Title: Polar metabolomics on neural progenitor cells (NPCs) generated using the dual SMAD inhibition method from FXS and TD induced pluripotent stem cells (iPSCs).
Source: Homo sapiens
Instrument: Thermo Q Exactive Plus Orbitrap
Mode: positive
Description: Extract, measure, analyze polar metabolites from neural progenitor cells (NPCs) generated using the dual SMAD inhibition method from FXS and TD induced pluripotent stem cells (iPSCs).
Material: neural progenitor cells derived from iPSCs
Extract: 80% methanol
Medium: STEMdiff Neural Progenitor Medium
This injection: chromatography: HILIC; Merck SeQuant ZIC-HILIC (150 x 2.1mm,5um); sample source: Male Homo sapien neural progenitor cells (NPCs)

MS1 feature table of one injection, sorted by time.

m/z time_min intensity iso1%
140.071 11.21 3.4e4 -
406.949 11.23 8.9e4 -
245.136 11.23 8.0e4 -
181.122 11.23 4.6e4 -
106.087 11.23 4.6e4 -
228.196 11.23 3.3e4 -
271.227 11.23 3.1e4 -
298.187 11.26 9.0e4 -
505.960 11.26 8.9e4 -
212.106 11.26 6.1e4 -
136.112 11.26 5.1e4 -
232.170 11.26 4.2e4 -
297.242 11.26 3.7e4 -
483.992 11.28 5.0e5 11
505.976 11.28 9.5e4 -
164.008 11.28 6.3e4 -
153.066 11.28 4.3e4 -
124.053 11.28 4.0e4 -
194.154 11.30 4.0e4 -
139.075 11.30 3.2e4 -
353.003 11.33 9.9e4 -
392.996 11.33 6.1e4 -
103.087 11.33 5.6e4 -
371.014 11.33 4.0e4 -
325.143 11.33 3.6e4 -
152.107 11.33 3.4e4 -
211.169 11.33 3.0e4 -
408.272 11.35 9.4e4 -
251.185 11.35 4.5e4 -
115.055 11.35 4.1e4 -
197.154 11.35 3.6e4 -
313.176 11.35 3.6e4 -
144.077 11.35 3.6e4 -
186.222 11.35 3.6e4 -
87.092 11.38 6.4e5 7
263.087 11.38 4.1e5 -
344.049 11.38 1.9e5 -
233.655 11.38 6.3e4 -
126.128 11.38 5.5e4 -
102.067 11.38 5.4e4 -
168.077 11.38 4.9e4 -
127.050 11.38 4.8e4 -
120.102 11.38 4.2e4 -
166.123 11.38 3.5e4 -
120.056 11.38 3.4e4 -
95.050 11.38 3.2e4 -
236.149 11.40 4.5e4 -
82.066 11.40 4.4e4 -
108.081 11.40 4.1e4 -
125.060 11.40 4.0e4 -
121.076 11.40 4.0e4 -
171.077 11.40 3.8e4 -
96.056 11.40 3.4e4 -
252.159 11.40 3.1e4 -
407.269 11.42 2.6e5 -
83.050 11.42 3.5e4 -
216.123 11.42 3.4e4 -
255.232 11.42 3.2e4 -
267.159 11.45 5.2e4 -
124.112 11.45 4.2e4 -
182.118 11.45 3.5e4 -
197.017 11.45 2.9e4 -
143.118 11.47 4.5e4 -
259.957 11.50 4.4e4 -
185.154 11.50 4.2e4 -
284.961 11.50 3.5e4 -
379.916 11.52 7.8e4 -
130.123 11.52 4.5e4 -
133.086 11.52 4.1e4 -
236.164 11.52 3.7e4 -
198.001 11.52 3.5e4 -
300.984 11.55 1.2e5 -
205.004 11.55 7.2e4 -
357.934 11.55 5.1e4 -
278.910 11.55 4.8e4 -
436.342 11.55 4.4e4 -
203.223 11.55 4.0e4 -
358.233 11.55 4.0e4 -
284.295 11.55 3.7e4 -
200.128 11.55 3.5e4 -
446.084 11.57 2.3e5 21
300.891 11.57 1.3e5 -
177.087 11.57 7.0e4 -
169.097 11.57 5.2e4 -
168.138 11.57 4.6e4 -
171.142 11.57 4.5e4 -
123.051 11.57 3.5e4 -
369.249 11.59 4.4e5 16
185.128 11.59 2.7e5 20
281.939 11.59 8.3e4 -
399.144 11.59 3.1e4 -
213.185 11.62 3.8e4 -
155.081 11.64 5.3e4 -
211.169 11.64 3.7e4 -
183.149 11.67 3.9e4 -
328.057 11.69 2.3e5 -
417.377 11.69 3.4e4 -
357.249 11.71 1.4e5 -
380.858 11.71 5.9e4 -
164.107 11.71 3.8e4 -
207.138 11.71 3.7e4 -
179.129 11.74 1.1e5 -
285.200 11.74 5.9e4 -
144.077 11.74 3.8e4 -
185.990 11.74 3.1e4 -
189.135 11.76 1.7e5 -
322.873 11.76 5.3e4 -
278.881 11.76 4.3e4 -
147.055 11.76 4.2e4 -
270.315 11.76 4.1e4 -
140.071 11.76 4.0e4 -
127.076 11.76 3.5e4 -
170.092 11.76 3.4e4 -
268.212 11.79 8.7e4 -
406.145 11.79 6.4e4 -
186.149 11.79 4.9e4 -
164.093 11.79 4.1e4 -
213.148 11.79 4.1e4 -
124.938 11.79 4.0e4 -
226.180 11.79 3.6e4 -
459.617 11.79 3.4e4 -
250.038 11.81 2.1e5 -
204.007 11.81 5.6e4 -
97.085 11.81 4.1e4 -
120.102 11.81 3.5e4 -
171.157 11.81 3.5e4 -
359.916 11.83 4.8e4 -
212.105 11.83 4.2e4 -
198.124 11.83 3.5e4 -
206.055 11.83 3.2e4 -
82.066 11.83 3.0e4 -
322.965 11.86 5.4e4 -
210.149 11.86 4.6e4 -
196.118 11.86 4.6e4 -
284.889 11.86 4.2e4 -
330.073 11.88 1.1e5 -
422.036 11.88 7.0e4 -
194.154 11.88 5.1e4 -
586.994 11.88 4.3e4 -
213.185 11.88 4.3e4 -
254.175 11.88 3.6e4 -
157.170 11.91 1.0e5 -
598.068 11.91 1.0e5 -
545.982 11.91 7.3e4 -
563.978 11.91 5.8e4 -
168.077 11.91 4.6e4 -
405.009 11.93 1.7e5 -
603.024 11.93 1.1e5 -
161.128 11.93 1.0e5 -
190.126 11.93 4.0e4 -
275.175 11.93 3.8e4 -
165.071 11.93 3.8e4 -
523.998 11.96 3.3e5 -
243.158 11.96 2.1e5 39
221.017 11.96 7.5e4 -
114.128 11.96 5.4e4 -
123.060 11.96 3.2e4 -
159.100 11.96 3.1e4 -
199.170 12.00 5.0e4 -
74.095 12.00 4.6e4 -
169.122 12.00 3.9e4 -
302.196 12.00 3.8e4 -
204.123 12.00 3.7e4 -
137.984 12.00 3.4e4 -
207.138 12.00 3.3e4 -
236.899 12.00 3.1e4 -
400.244 12.00 3.0e4 -
499.080 12.03 1.4e5 -
158.922 12.03 5.7e4 -
521.062 12.03 4.8e4 -
181.097 12.03 4.2e4 -
251.185 12.03 3.9e4 -
188.092 12.05 5.4e4 -
232.169 12.05 3.4e4 -
164.930 12.08 2.9e5 -
218.984 12.08 1.2e5 -
186.944 12.08 8.0e4 -
223.955 12.10 1.3e5 -
137.065 12.10 7.8e4 -
174.112 12.10 5.5e4 -
226.180 12.10 4.2e4 -
373.322 12.10 3.6e4 -
228.196 12.10 3.6e4 -
133.086 12.10 3.3e4 -
322.874 12.12 5.8e4 -
142.052 12.12 5.1e4 -
166.123 12.12 4.6e4 -
200.128 12.12 4.4e4 -
197.017 12.12 4.4e4 -
297.242 12.12 3.8e4 -
270.315 12.12 3.3e4 -
262.907 12.15 1.7e5 -
303.921 12.15 9.5e4 -
181.031 12.15 4.3e4 -
280.984 12.17 9.3e4 -
93.070 12.17 4.1e4 -
241.180 12.17 3.7e4 -
199.132 12.17 3.4e4 -
227.164 12.17 3.2e4 -
186.008 12.20 4.9e4 -
